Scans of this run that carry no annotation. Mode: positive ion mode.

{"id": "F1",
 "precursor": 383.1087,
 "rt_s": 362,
 "mz": [153.0540,180.0403,201.0524,294.0868,295.0914,350.0854,351.0845,367.0807,368.0863,383.1071],
 "intensity": [10,10,12,20,13,11,11,9,13,100]}

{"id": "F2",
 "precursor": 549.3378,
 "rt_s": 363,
 "mz": [299.1721,300.1795,301.1826,424.2553,425.2614,426.2678,549.3375],
 "intensity": [45,100,22,15,18,8,29]}

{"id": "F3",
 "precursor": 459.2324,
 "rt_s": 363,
 "mz": [95.0499,197.1287,199.0745,321.1811,335.1961,337.1745,339.1898,381.2012,399.2103,459.2285],
 "intensity": [50,47,61,48,54,45,77,100,61,45]}

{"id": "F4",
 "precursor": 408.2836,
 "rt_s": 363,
 "mz": [145.0981,198.0832,206.0348,208.0625,220.0494,221.0473,294.0847,323.2181,371.2463,408.2852],
 "intensity": [13,8,15,12,13,8,8,9,9,100]}

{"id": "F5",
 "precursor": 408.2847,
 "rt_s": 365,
 "mz": [133.1017,157.0997,159.1157,214.1046,263.0708,325.1915,339.2195,341.2280,377.1220,408.2826],
 "intensity": [12,19,15,13,12,12,15,11,12,100]}

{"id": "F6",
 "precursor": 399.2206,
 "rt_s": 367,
 "mz": [107.0482,108.0831,150.0898,161.1306,168.1000,169.1027,180.0973,272.1187,275.1769,293.1812],
 "intensity": [20,29,13,11,100,11,12,11,11,11]}

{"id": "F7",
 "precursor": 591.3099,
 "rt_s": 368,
 "mz": [297.1184,299.1348,343.1302,464.2123,465.2152,466.2275,467.2302,470.2606,589.2939,591.3070],
 "intensity": [23,48,8,47,25,100,37,9,15,30]}

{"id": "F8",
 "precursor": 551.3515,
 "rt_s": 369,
 "mz": [299.1710,300.1780,301.1859,302.1903,425.2614,426.2692,427.2719,428.2719,549.3354,551.3513],
 "intensity": [16,33,76,12,6,100,34,8,10,74]}

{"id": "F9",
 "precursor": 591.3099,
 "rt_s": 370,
 "mz": [297.1169,298.1246,299.1340,343.1201,464.2113,466.2261,467.2282,468.2376,589.2953,591.3048],
 "intensity": [12,17,39,12,42,100,34,12,23,31]}

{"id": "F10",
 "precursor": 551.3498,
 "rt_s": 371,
 "mz": [299.1700,300.1783,301.1863,302.1880,424.2500,425.2615,426.2684,427.2720,549.3377,551.3511],
 "intensity": [23,65,83,14,11,12,100,51,9,53]}

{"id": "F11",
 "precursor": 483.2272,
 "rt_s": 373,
 "mz": [140.1057,270.1321,318.1500,329.1494,345.1375,346.1474,361.1725,362.1651,426.2321,483.2287],
 "intensity": [46,26,25,28,60,59,100,47,44,94]}

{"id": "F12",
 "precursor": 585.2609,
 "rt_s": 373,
 "mz": [297.1196,344.1672,360.2041,377.1395,404.1868,419.2156,462.1972,463.2019,464.2054,585.2659],
 "intensity": [44,21,19,19,31,21,74,34,100,29]}

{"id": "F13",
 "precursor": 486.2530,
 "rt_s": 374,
 "mz": [161.1306,255.2052,273.2168,346.1479,361.1693,383.2889,412.3126,430.3260,472.3351,486.2522],
 "intensity": [23,21,66,17,44,37,28,100,15,61]}

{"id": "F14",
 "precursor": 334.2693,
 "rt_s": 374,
 "mz": [97.0987,131.0796,153.0736,164.0423,178.1045,215.1011,242.2082,244.8339,257.1523,334.2644],
 "intensity": [15,15,15,16,15,15,100,16,17,35]}

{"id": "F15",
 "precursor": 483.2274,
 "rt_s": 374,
 "mz": [180.1019,182.0768,286.1245,301.1493,329.1478,345.1400,346.1475,361.1694,426.2310,483.2261],
 "intensity": [11,16,11,16,20,14,26,100,13,12]}

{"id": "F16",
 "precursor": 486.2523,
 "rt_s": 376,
 "mz": [161.1304,182.0795,273.2173,346.1461,361.1701,362.1747,383.2885,412.3138,430.3262,486.2517],
 "intensity": [34,31,47,35,85,27,29,37,95,100]}

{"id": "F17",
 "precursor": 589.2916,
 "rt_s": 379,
 "mz": [129.1118,180.0985,297.1180,404.1924,462.1991,463.1981,464.2122,465.2147,466.2200,589.2889],
 "intensity": [15,23,52,19,22,15,100,67,25,28]}

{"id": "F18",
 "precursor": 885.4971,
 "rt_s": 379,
 "mz": [141.0574,157.0786,343.1567,468.2451,512.2288,584.2896,591.3076,760.4175,761.4116,885.4989],
 "intensity": [11,15,32,11,11,11,13,16,12,100]}

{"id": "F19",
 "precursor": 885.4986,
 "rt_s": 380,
 "mz": [163.0686,203.0880,343.1572,484.1675,510.2552,616.2723,760.4183,761.4156,762.4379,885.5023],
 "intensity": [9,11,16,9,10,9,35,15,9,100]}

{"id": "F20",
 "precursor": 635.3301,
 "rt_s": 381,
 "mz": [146.0632,180.0970,202.0847,252.0932,299.8185,305.1875,327.1623,331.1551,336.1896,487.1827],
 "intensity": [20,24,22,18,18,20,26,100,20,26]}

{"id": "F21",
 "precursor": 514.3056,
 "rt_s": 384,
 "mz": [97.0639,121.0997,130.0616,162.1152,180.0617,180.1020,202.1140,354.2508,465.8993,514.3039],
 "intensity": [5,6,8,5,7,6,6,5,5,100]}

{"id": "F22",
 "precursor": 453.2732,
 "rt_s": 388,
 "mz": [126.0881,153.0779,185.1290,255.2054,285.1571,331.1584,345.1725,393.2520,451.0959,453.2745],
 "intensity": [23,20,23,23,18,26,33,26,20,100]}

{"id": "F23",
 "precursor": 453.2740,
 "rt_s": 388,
 "mz": [109.0688,145.0987,177.0513,180.1035,227.1731,349.1306,360.2393,375.2422,393.2584,453.2729],
 "intensity": [10,9,10,9,13,10,9,10,13,100]}

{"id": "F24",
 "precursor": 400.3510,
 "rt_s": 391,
 "mz": [161.1021,163.1445,201.0896,203.0647,266.2840,323.1858,369.0456,383.1888,398.3451,400.3505],
 "intensity": [7,6,6,6,6,8,5,6,7,100]}

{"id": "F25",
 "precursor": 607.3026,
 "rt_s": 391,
 "mz": [108.0797,148.0746,150.0887,166.0841,168.1004,275.1687,293.1808,301.1507,479.2515,484.2399],
 "intensity": [19,11,47,27,100,44,71,19,11,18]}

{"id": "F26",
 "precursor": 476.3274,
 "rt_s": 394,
 "mz": [172.0962,180.0977,192.0967,273.2167,401.2854,426.2872,427.2945,444.2973,445.3087,476.3332],
 "intensity": [36,35,37,57,50,100,37,58,37,49]}

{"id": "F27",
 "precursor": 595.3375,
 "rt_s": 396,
 "mz": [133.0810,180.0989,225.1021,305.1772,344.1617,345.1757,470.2560,471.2521,472.2590,595.3315],
 "intensity": [27,70,27,60,28,62,100,56,29,76]}

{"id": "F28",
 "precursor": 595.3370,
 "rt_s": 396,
 "mz": [126.0904,177.0470,180.1004,305.1854,345.1738,346.1727,357.1433,430.2625,470.2560,595.3352],
 "intensity": [26,26,55,26,63,43,29,39,100,90]}

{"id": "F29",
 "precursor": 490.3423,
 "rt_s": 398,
 "mz": [161.0947,165.0874,255.2048,273.2145,383.2854,412.3132,428.3066,430.3224,431.3249,490.3390],
 "intensity": [24,23,49,34,30,26,39,100,31,42]}

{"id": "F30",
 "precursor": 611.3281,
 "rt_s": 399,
 "mz": [150.0882,168.0990,180.1000,275.1681,293.1786,317.1427,331.1602,484.2323,485.2380,594.3282],
 "intensity": [65,85,27,52,62,45,39,100,29,25]}

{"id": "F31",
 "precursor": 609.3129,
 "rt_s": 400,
 "mz": [150.0880,168.0967,180.0959,275.1665,293.1754,317.1388,331.1548,484.2314,485.2335,609.3097],
 "intensity": [15,15,12,14,18,24,28,100,35,22]}

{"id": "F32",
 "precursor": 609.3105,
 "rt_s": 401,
 "mz": [133.0825,144.0715,150.0890,168.0978,317.1399,331.1551,484.2315,485.2319,486.2392,609.3143],
 "intensity": [13,12,13,35,26,30,100,31,17,14]}

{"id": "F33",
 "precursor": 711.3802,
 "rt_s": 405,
 "mz": [133.0832,168.0976,180.0987,203.1182,279.1269,280.1304,384.7271,495.1081,672.4566,709.3356],
 "intensity": [8,6,8,5,100,11,5,6,5,5]}

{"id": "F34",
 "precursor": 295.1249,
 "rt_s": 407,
 "mz": [91.0532,103.0519,107.0470,121.0633,145.0608,147.0772,149.0630,171.0774,173.0566,183.0706],
 "intensity": [19,15,86,100,17,62,22,19,33,19]}

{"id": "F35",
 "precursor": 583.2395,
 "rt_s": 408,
 "mz": [124.0693,133.0818,168.1000,177.1095,178.1100,297.1121,298.1085,299.1293,438.2158,583.2357],
 "intensity": [29,36,33,57,25,100,50,31,26,52]}

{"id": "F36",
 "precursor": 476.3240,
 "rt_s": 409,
 "mz": [161.1268,192.0997,255.2048,273.2142,274.2155,401.2832,414.3245,426.2886,444.2950,476.3238],
 "intensity": [42,58,59,100,48,42,90,81,61,47]}

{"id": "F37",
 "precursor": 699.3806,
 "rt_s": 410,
 "mz": [133.0847,177.1094,210.1044,279.1241,280.1252,403.2116,422.3148,460.0815,485.1513,502.3052],
 "intensity": [28,24,28,100,54,18,24,19,19,20]}

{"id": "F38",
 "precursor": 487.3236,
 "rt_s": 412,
 "mz": [145.1006,205.1546,220.1738,246.1135,255.2044,273.2130,412.3076,430.3185,431.3281,472.3290],
 "intensity": [38,35,31,31,50,83,32,100,38,61]}

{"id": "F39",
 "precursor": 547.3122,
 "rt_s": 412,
 "mz": [148.0732,161.1329,255.1409,256.1432,422.2307,423.2343,424.2349,545.2947,545.3250,547.3137],
 "intensity": [5,7,34,8,100,38,10,7,5,21]}

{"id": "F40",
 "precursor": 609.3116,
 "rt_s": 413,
 "mz": [126.0875,130.0466,180.0943,260.1985,293.1794,317.1398,326.1438,343.1526,484.2305,486.2474],
 "intensity": [25,23,23,16,19,25,28,19,100,26]}

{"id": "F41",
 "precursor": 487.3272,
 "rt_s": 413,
 "mz": [119.0820,133.0990,151.1079,201.1520,255.2034,273.2114,383.2831,412.3092,430.3212,431.3238],
 "intensity": [27,27,24,22,30,63,71,47,100,27]}

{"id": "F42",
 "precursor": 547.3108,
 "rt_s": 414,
 "mz": [255.1425,256.1464,271.1348,404.2232,422.2317,423.2343,424.2401,547.3167],
 "intensity": [34,11,6,4,100,34,11,16]}

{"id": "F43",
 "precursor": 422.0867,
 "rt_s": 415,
 "mz": [166.0665,213.1561,223.1094,230.0280,258.0237,286.0195,287.0204,288.0182,318.0406,320.0436],
 "intensity": [8,9,9,11,16,100,21,34,12,12]}

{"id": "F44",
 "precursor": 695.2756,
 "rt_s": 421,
 "mz": [148.0710,149.0757,202.0786,203.0809,240.0943,250.1682,327.1606,391.1038,461.1324,465.2158],
 "intensity": [23,10,100,10,8,10,49,14,10,9]}

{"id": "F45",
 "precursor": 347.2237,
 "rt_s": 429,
 "mz": [149.0682,159.0636,174.0502,175.0830,218.0759,221.0853,244.2011,287.2018,330.1933,347.2234],
 "intensity": [43,34,31,65,66,61,29,45,57,100]}

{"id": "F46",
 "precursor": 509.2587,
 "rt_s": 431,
 "mz": [120.0774,136.0730,171.1466,199.1357,219.1411,235.1372,247.1358,263.1334,311.1313,317.1697],
 "intensity": [54,100,22,30,63,26,29,26,33,26]}

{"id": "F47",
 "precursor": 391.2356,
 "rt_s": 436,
 "mz": [121.1051,143.0693,144.0768,190.0037,207.1304,248.0874,355.2470,369.1506,373.2485,389.2199],
 "intensity": [78,63,65,65,68,69,100,80,77,77]}

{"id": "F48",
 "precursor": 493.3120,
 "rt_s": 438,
 "mz": [107.0450,141.0622,142.0669,144.0626,149.0891,295.1866,331.2126,426.2729,433.2947,493.3149],
 "intensity": [18,81,26,25,16,19,18,17,39,100]}

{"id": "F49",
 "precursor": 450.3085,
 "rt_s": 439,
 "mz": [133.0979,158.0768,201.1582,215.1749,321.2501,337.0115,339.2567,340.2626,393.0748,414.2862],
 "intensity": [34,32,42,35,48,36,82,38,32,100]}

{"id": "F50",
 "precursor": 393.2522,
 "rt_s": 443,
 "mz": [105.0677,171.1112,201.1611,215.1739,255.1923,327.2618,333.2327,355.2517,373.2649,393.2500],
 "intensity": [19,23,19,39,17,27,19,19,20,100]}

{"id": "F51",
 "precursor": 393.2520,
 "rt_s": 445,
 "mz": [107.0853,145.0979,147.1143,161.1296,215.1741,216.1776,309.2473,327.2604,355.2558,393.2515],
 "intensity": [31,28,35,29,100,32,42,99,55,71]}

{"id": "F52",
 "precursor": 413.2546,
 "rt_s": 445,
 "mz": [105.0678,145.0937,175.1492,201.1563,271.1660,285.1046,289.1057,321.2509,411.2652,413.2571],
 "intensity": [9,8,11,10,9,7,7,7,12,100]}

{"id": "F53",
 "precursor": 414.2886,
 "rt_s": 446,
 "mz": [120.0770,135.1172,147.1136,160.0802,169.1159,183.1126,217.1881,257.1778,271.2023,321.2474],
 "intensity": [93,87,72,97,81,85,92,100,87,90]}

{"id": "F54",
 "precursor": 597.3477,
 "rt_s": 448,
 "mz": [126.0875,180.0974,181.0996,305.1776],
 "intensity": [4,100,13,11]}

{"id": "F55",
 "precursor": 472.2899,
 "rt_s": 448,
 "mz": [107.0840,119.0446,161.1281,253.0916,259.1579,330.2711,409.1388,413.2544,454.2708,472.2914],
 "intensity": [20,19,18,25,22,23,19,17,16,100]}

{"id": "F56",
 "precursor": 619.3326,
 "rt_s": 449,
 "mz": [148.0715,180.0980,202.0781,313.1377,315.1605,316.1659,327.1577,328.1600,539.9913,619.3268],
 "intensity": [22,15,75,7,100,20,28,9,17,28]}

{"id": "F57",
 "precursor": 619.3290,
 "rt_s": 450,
 "mz": [110.0644,148.0694,180.0980,202.0781,203.0802,315.1583,316.1613,327.1575,539.9864,619.3315],
 "intensity": [8,14,9,77,9,100,29,21,8,22]}

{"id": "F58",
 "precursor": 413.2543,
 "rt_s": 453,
 "mz": [145.0990,161.1281,166.0550,255.2046,271.2227,272.2216,294.2338,295.2307,357.2627,413.2539],
 "intensity": [3,5,4,4,3,4,11,3,3,100]}

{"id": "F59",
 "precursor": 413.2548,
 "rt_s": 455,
 "mz": [91.0519,107.0895,119.0831,145.0979,161.1317,255.1992,271.2210,294.2327,357.2705,413.2559],
 "intensity": [9,8,9,9,12,8,8,12,10,100]}

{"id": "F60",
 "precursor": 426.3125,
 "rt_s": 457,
 "mz": [133.0931,145.0965,222.1076,255.1452,257.2058,258.1587,308.2473,310.2638,364.7246,395.1842],
 "intensity": [19,18,17,15,18,18,100,16,14,14]}

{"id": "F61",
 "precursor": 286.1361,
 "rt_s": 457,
 "mz": [115.0525,135.0414,143.0458,159.0361,171.0403,172.0457,173.0555,201.0500,202.0511,286.1364],
 "intensity": [50,48,46,8,29,12,19,100,26,23]}

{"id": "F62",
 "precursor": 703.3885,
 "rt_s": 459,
 "mz": [177.0557,279.1255,280.1301,315.1487,393.2512,413.2519,430.3339,656.4689,700.2787,701.2642],
 "intensity": [11,100,11,13,12,28,28,10,12,16]}

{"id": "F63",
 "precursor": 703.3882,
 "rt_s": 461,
 "mz": [279.1276,280.1304,353.2587,413.2658,419.2210,430.3408,437.1976,458.4193,546.4233,657.5046],
 "intensity": [100,30,9,13,13,20,9,8,9,11]}

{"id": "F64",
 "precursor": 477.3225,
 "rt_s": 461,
 "mz": [91.0536,107.0805,109.0981,138.0624,141.0633,142.0657,389.2260,417.3011,418.3032,477.3204],
 "intensity": [7,5,6,5,100,13,5,31,7,69]}

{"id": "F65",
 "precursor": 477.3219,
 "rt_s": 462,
 "mz": [141.0633,142.0643,417.3011,418.3056,477.3224],
 "intensity": [100,7,21,9,74]}

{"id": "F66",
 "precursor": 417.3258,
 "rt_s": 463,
 "mz": [119.0840,120.0885,135.0777,135.1154,147.1137,161.1294,203.1763,215.1716,357.2712,415.2726],
 "intensity": [100,11,19,10,17,11,10,13,22,31]}

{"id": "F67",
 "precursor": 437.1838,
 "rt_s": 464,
 "mz": [108.0845,159.1093,161.1254,173.1301,194.0593,215.1734,241.1882,269.1436,399.3100,437.1836],
 "intensity": [8,7,10,7,6,6,6,8,6,100]}

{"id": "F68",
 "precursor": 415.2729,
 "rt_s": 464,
 "mz": [107.0835,119.0835,135.0775,147.1128,161.1291,163.1411,175.1414,215.1775,357.2696,415.2714],
 "intensity": [21,100,24,17,22,16,24,28,40,39]}

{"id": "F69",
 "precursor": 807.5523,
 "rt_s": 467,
 "mz": [393.2556,413.2578,414.2612,415.2723,416.2746,437.1850],
 "intensity": [4,35,11,100,30,8]}

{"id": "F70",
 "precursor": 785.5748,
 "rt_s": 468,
 "mz": [195.1340,221.1485,339.2587,340.2609,355.2572,357.2707,358.2723,359.2781,373.2650,375.2809],
 "intensity": [5,5,14,7,6,100,27,7,7,10]}

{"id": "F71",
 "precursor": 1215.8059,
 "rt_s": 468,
 "mz": [155.0677,317.2119,431.2422,821.5037,822.5107,823.5194,824.5255,825.5262,826.5339,843.5383],
 "intensity": [11,6,6,32,15,100,75,20,6,7]}

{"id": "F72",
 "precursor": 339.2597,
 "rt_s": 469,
 "mz": [119.0465,145.0250,147.0406,148.0440,177.0510,178.0534,223.0665,237.0845,255.0969,256.0991],
 "intensity": [23,53,100,19,61,23,25,15,26,23]}

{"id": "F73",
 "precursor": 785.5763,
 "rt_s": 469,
 "mz": [309.2492,310.2555,339.2592,355.2560,357.2703,358.2728,373.2651,374.2680,375.2791,391.1026],
 "intensity": [21,11,15,23,100,27,48,15,12,18]}

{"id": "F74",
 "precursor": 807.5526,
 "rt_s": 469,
 "mz": [357.2640,413.2574,414.2595,415.2712,416.2727,417.2770,437.1835],
 "intensity": [4,100,42,46,12,5,6]}

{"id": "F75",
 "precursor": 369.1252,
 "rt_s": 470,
 "mz": [117.0324,137.0568,145.0260,145.0980,149.0583,161.0565,177.0508,178.0542,253.0813,285.1061],
 "intensity": [20,58,100,21,42,23,86,24,29,23]}

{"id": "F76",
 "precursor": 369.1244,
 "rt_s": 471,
 "mz": [117.0314,137.0573,145.0254,149.0567,149.0805,161.0552,177.0508,183.1817,253.0804,285.1060],
 "intensity": [18,28,48,11,10,13,100,10,18,23]}

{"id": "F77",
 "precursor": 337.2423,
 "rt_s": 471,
 "mz": [117.0314,119.0457,137.0558,145.0253,147.0414,151.0333,177.0506,223.0709,224.0748,255.0962],
 "intensity": [29,29,16,56,100,16,82,26,13,42]}

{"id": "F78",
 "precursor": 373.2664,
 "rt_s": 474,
 "mz": [109.0997,135.1132,137.0569,145.0991,147.1130,149.1284,159.1144,161.1287,215.1751,357.2719],
 "intensity": [76,69,81,64,80,100,58,70,81,91]}

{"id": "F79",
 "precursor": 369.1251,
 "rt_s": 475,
 "mz": [117.0306,137.0574,145.0262,149.0569,161.0560,177.0508,178.0533,225.0859,253.0803,285.1049],
 "intensity": [12,10,56,11,20,100,12,12,17,21]}

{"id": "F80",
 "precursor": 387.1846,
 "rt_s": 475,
 "mz": [145.1008,147.1163,149.1308,175.0117,185.1263,199.1458,275.0639,309.2503,331.1226,355.2544],
 "intensity": [12,12,10,100,12,11,22,14,47,10]}

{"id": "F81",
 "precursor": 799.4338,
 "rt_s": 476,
 "mz": [355.2522,356.2531,373.2661,374.2700,391.2761,409.1639,410.1732,411.1698,413.2567,414.2563],
 "intensity": [8,6,19,4,16,56,13,4,100,7]}

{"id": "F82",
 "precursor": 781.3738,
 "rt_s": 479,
 "mz": [309.2514,355.2542,373.2664,391.1055,391.2428,391.2719,392.1068,411.2397,413.2561,414.2632],
 "intensity": [24,28,50,85,25,19,20,56,100,29]}

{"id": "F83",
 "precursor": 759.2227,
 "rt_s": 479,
 "mz": [177.0534,178.0560,245.0771,285.1030,369.1233,391.1056,391.2391,392.1071,393.1118,437.1865],
 "intensity": [14,11,8,27,39,100,15,36,9,19]}

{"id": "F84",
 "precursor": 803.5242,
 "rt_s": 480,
 "mz": [391.2373,411.2405,412.2456,413.2562,414.2585,415.2594,437.1848,438.1874],
 "intensity": [7,42,16,100,24,7,36,6]}

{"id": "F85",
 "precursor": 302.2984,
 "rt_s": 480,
 "mz": [93.0743,102.0899,109.0786,137.0179,213.1156,252.1069,262.7456,284.2881,285.2912,302.2984],
 "intensity": [5,10,5,6,5,5,5,26,6,100]}

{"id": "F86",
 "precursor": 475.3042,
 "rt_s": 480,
 "mz": [119.0866,121.0366,136.0617,139.0474,140.0535,145.0931,415.2870,432.3523,445.2243,475.3035],
 "intensity": [6,12,6,100,7,5,8,5,6,37]}

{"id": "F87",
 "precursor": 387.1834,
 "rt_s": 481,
 "mz": [119.0838,145.0987,147.1134,175.0108,199.1422,213.1607,325.2449,331.1229,353.2391,371.2473],
 "intensity": [28,43,100,43,45,36,82,35,39,33]}

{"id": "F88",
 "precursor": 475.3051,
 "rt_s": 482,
 "mz": [119.0825,121.0379,135.0756,136.0607,139.0479,140.0500,165.0870,430.3318,431.3183,475.3043],
 "intensity": [5,18,6,7,100,11,11,5,5,51]}

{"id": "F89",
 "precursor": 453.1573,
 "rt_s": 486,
 "mz": [119.0853,135.1166,141.0635,168.1035,203.1342,205.1557,294.2387,413.2551,414.2621,453.1564],
 "intensity": [32,22,20,21,26,32,27,100,23,36]}

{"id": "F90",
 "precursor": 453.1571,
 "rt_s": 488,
 "mz": [119.0815,121.0996,163.0344,177.0912,189.1606,201.1580,205.1459,413.2556,414.2666,453.1601],
 "intensity": [12,13,15,16,14,14,14,100,18,29]}

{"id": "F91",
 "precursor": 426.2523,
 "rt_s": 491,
 "mz": [95.0853,98.9736,107.0826,135.1108,180.0930,191.0968,254.2486,285.2349,286.2381,369.2042],
 "intensity": [18,11,14,12,11,11,14,100,16,13]}

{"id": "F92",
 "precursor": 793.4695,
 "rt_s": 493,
 "mz": [376.2405,379.2715,437.1847,438.1849,439.1902,491.2026],
 "intensity": [4,19,100,38,13,5]}

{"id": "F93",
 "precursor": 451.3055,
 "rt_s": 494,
 "mz": [107.0837,113.0596,121.0369,139.0479,139.0749,176.9751,295.2464,323.2129,391.2866,451.3085],
 "intensity": [17,17,34,100,17,17,21,17,24,47]}

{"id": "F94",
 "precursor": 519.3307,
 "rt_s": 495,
 "mz": [141.0649,142.0665,184.0698,417.3033,459.3185,481.2967,487.3632,517.1676,517.3726,519.3310],
 "intensity": [97,13,22,30,12,14,15,13,41,100]}

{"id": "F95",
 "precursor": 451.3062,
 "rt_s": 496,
 "mz": [95.0844,121.0388,139.0474,140.0506,163.0776,177.0813,201.1618,371.2600,391.2806,451.3043],
 "intensity": [13,21,100,18,12,12,15,11,10,72]}

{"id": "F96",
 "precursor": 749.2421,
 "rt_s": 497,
 "mz": [145.0247,146.0219,177.0508,178.0517,231.0593,257.0726,335.2126,381.1269,437.1838,438.1848],
 "intensity": [26,8,100,11,14,10,7,7,36,9]}

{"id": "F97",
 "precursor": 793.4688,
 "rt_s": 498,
 "mz": [173.0804,375.2417,377.2625,378.2520,379.2701,380.2622,437.1836,438.1883,439.1884,440.1970],
 "intensity": [6,5,9,8,16,4,100,30,6,5]}

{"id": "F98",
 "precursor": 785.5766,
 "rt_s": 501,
 "mz": [195.1329,339.2614,357.2711,358.2744,359.2795,375.2799],
 "intensity": [4,11,100,30,6,5]}

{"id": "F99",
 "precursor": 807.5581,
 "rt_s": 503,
 "mz": [357.2708,415.2739,416.2768,417.2787,433.2826],
 "intensity": [8,100,25,5,12]}

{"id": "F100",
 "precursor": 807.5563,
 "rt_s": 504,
 "mz": [357.2709,415.2728,416.2759,417.2778,433.2825],
 "intensity": [9,100,25,4,12]}

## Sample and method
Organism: Homo sapiens
MS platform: maXis
Study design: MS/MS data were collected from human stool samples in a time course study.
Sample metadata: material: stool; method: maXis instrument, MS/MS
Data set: Human Stool Study from Human Stool
